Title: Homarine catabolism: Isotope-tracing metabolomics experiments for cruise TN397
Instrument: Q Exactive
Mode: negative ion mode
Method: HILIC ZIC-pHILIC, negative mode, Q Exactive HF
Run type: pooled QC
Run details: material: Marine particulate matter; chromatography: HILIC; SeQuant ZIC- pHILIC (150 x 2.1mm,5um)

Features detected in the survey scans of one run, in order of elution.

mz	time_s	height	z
301.048	77	2.3e5	-
315.064	77	1.6e5	-
112.051	77	1.2e5	-
239.068	77	1.1e5	-
134.059	77	7.4e4	-
126.030	77	6.4e4	-
273.186	78	1.5e5	-
309.171	78	1.2e5	-
249.186	78	9.7e4	-
275.202	78	7.6e4	-
171.067	79	4.1e5	-
121.040	79	3.1e5	-
138.066	79	2.9e5	-
134.071	79	2.7e5	-
225.186	79	2.5e5	-
161.083	79	2.3e5	-
174.078	79	1.9e5	-
317.213	79	1.9e5	-
287.033	79	1.6e5	-
188.094	79	1.5e5	-
165.078	79	1.4e5	-
85.003	79	9.9e4	-
251.202	79	9.7e4	-
228.089	79	9.1e4	-
176.082	79	8.0e4	-
121.059	79	7.5e4	-
211.073	79	5.8e4	-
173.083	80	2.1e5	-
176.997	80	1.4e5	-
61.998	80	1.2e5	-
349.202	80	1.1e5	-
267.197	80	1.0e5	-
213.186	80	8.3e4	-
80.024	80	8.1e4	-
115.050	80	7.1e4	-
237.036	81	2.7e5	-
227.202	81	2.4e5	-
289.181	81	2.2e5	-
323.223	81	1.5e5	-
221.154	81	1.3e5	-
239.129	81	1.1e5	-
129.055	81	8.7e4	-
197.154	81	8.1e4	-
305.176	81	7.6e4	-
290.184	81	7.6e4	-
335.187	81	5.8e4	-
65.997	82	3.2e5	-
333.207	82	3.0e5	-
108.019	82	2.7e5	-
269.213	82	1.4e5	-
359.223	82	1.2e5	-
98.035	82	1.2e5	-
127.050	82	1.2e5	-
273.003	82	1.2e5	-
203.013	82	9.8e4	-
223.170	82	9.3e4	-
205.123	82	8.9e4	-
78.918	82	8.7e4	-
215.165	82	8.2e4	-
241.181	82	6.9e4	-
125.071	82	6.9e4	-
307.192	82	6.6e4	-
97.003	82	4.8e4	-
185.154	83	2.6e5	-
291.197	83	1.8e5	-
263.166	83	1.7e5	-
331.192	83	1.1e5	-
225.089	83	1.0e5	-
230.105	83	7.7e4	-
123.969	83	5.3e4	-
179.071	84	1.5e5	-
377.233	84	1.1e5	-
313.182	84	1.0e5	-
401.088	84	7.2e4	-
265.181	84	5.9e4	-
118.992	85	2.2e5	-
201.078	85	1.0e5	-
117.020	85	7.8e4	-
93.028	85	7.2e4	-
96.909	85	2.1e5	-
119.024	85	1.4e5	-
187.133	85	1.3e5	-
97.009	85	1.2e5	-
174.067	85	9.9e4	-
329.176	85	8.4e4	-
353.234	85	5.6e4	-
375.218	85	5.2e4	-
165.091	86	1.2e5	-
313.145	86	1.1e5	-
169.123	86	9.7e4	-
309.208	86	8.0e4	-
76.987	87	4.7e5	-
173.118	87	2.5e5	-
199.134	87	1.2e5	-
347.187	87	1.1e5	-
288.998	87	8.0e4	-
148.952	87	6.5e4	-
94.040	88	1.4e5	-
173.005	88	1.3e5	-
191.093	88	1.2e5	-
